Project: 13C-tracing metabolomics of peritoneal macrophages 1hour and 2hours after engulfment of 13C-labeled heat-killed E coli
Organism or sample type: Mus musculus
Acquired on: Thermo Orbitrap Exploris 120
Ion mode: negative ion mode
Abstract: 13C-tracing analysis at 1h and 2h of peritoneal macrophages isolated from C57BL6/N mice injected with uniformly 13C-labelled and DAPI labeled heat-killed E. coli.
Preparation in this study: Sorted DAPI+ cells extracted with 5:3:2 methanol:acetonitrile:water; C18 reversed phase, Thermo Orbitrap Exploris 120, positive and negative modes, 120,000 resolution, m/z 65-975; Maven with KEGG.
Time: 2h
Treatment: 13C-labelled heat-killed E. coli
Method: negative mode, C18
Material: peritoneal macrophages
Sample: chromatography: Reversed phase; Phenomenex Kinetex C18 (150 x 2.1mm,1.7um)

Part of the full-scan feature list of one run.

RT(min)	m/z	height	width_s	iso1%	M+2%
0.62	236.065	2.4e5	1	-	-
0.62	364.979	2.4e5	1	-	-
0.62	282.976	2.4e5	2	-	-
0.62	350.945	2.4e5	2	-	-
0.62	498.957	2.3e5	1	-	-
0.62	483.101	2.0e5	1	-	-
0.62	306.001	1.9e5	1	-	-
0.62	198.976	1.9e5	2	-	-
0.62	432.948	1.7e5	2	-	-
0.62	157.012	1.6e5	2	-	-
0.62	252.947	1.6e5	2	-	-
0.62	223.997	1.6e5	1	-	-
0.62	528.985	1.5e5	1	-	-
0.62	432.966	1.4e5	1	-	-
0.62	514.951	1.4e5	2	-	-
0.62	268.960	1.3e5	2	-	-
0.62	198.050	1.3e5	1	-	-
0.62	123.023	1.3e5	1	-	-
0.62	130.062	1.3e5	2	-	-
0.62	484.941	1.3e5	1	-	-
0.62	391.108	1.2e5	2	-	-
0.62	320.971	1.2e5	2	-	-
0.62	291.985	1.1e5	2	-	-
0.62	184.960	1.1e5	2	-	-
0.62	320.034	1.1e5	2	-	-
0.62	246.146	1.1e5	2	-	-
0.62	370.017	9.9e4	2	-	-
0.62	200.955	9.4e4	3	-	-
0.62	336.948	9.3e4	2	-	-
0.62	350.045	9.1e4	1	-	-
0.62	309.068	8.9e4	2	-	-
0.62	565.104	8.9e4	1	-	-
0.62	377.055	8.6e4	2	-	-
0.62	356.001	8.3e4	2	-	-
0.62	418.933	8.2e4	5	-	-
0.62	341.109	8.1e4	2	-	-
0.62	500.953	7.1e4	2	-	-
0.62	391.071	7.0e4	2	-	-
0.63	426.982	6.3e5	2	-	-
0.63	508.985	6.0e5	2	13	21
0.63	444.985	5.7e5	1	-	-
0.63	715.039	5.6e5	1	27	-
0.63	262.976	4.9e5	5	-	-
0.63	512.972	4.6e5	1	-	-
0.63	526.988	3.8e5	1	-	-
0.63	783.026	3.8e5	1	-	-
0.63	590.989	3.5e5	2	-	-
0.63	642.981	3.4e5	1	-	-
0.63	364.961	2.9e5	2	-	-
0.63	260.976	2.7e5	2	-	-
0.63	608.991	2.5e5	1	-	-
0.63	492.991	2.5e5	2	-	-
0.63	769.010	2.3e5	1	-	-
0.63	410.987	2.3e5	2	-	-
0.63	160.082	2.1e5	2	-	-
0.63	797.041	2.1e5	1	-	-
0.63	446.964	2.0e5	2	-	-
0.63	724.984	1.9e5	1	-	-
0.63	676.979	1.9e5	1	-	-
0.63	574.994	1.9e5	2	-	-
0.63	656.997	1.9e5	2	-	-
0.63	628.965	1.8e5	2	-	-
0.63	739.000	1.8e5	1	-	-
0.63	350.963	1.8e5	2	-	-
0.63	446.982	1.7e5	1	-	-
0.63	199.070	1.7e5	6	-	-
0.63	806.987	1.6e5	1	-	-
0.63	388.004	1.5e5	2	-	-
0.63	494.970	1.5e5	2	-	-
0.63	246.960	1.5e5	4	-	-
0.63	662.963	1.5e5	1	-	-
0.63	580.960	1.4e5	1	-	-
0.63	222.050	1.4e5	2	-	-
0.63	710.968	1.3e5	2	-	-
0.63	688.965	1.2e5	3	-	-
0.63	309.105	1.1e5	2	-	-
0.63	514.969	1.1e5	1	-	-
0.63	452.020	1.0e5	1	-	-
0.63	233.121	1.0e5	2	-	-
0.63	851.013	1.0e5	1	-	-
0.63	792.971	9.9e4	1	-	-
0.63	364.940	9.9e4	2	-	-
0.63	418.950	9.7e4	2	-	-
0.63	541.098	9.4e4	1	-	-
0.63	596.972	9.1e4	1	-	-
0.63	124.002	8.2e4	4	-	-
0.63	200.973	7.5e4	2	-	-
0.63	744.965	6.9e4	1	-	-
0.63	284.123	6.7e4	5	-	-
0.63	136.099	6.6e4	6	-	-
0.63	438.004	6.4e4	2	-	-
0.63	687.007	6.6e5	1	15	-
0.63	114.056	6.6e5	1	-	-
0.63	567.006	6.4e5	1	-	-
0.63	427.019	5.3e5	2	-	-
0.63	634.994	5.0e5	2	17	-
0.63	227.101	5.0e5	2	-	-
0.63	196.059	4.9e5	1	-	-
0.63	78.919	4.4e5	5	-	-
0.63	538.975	4.2e5	1	-	-
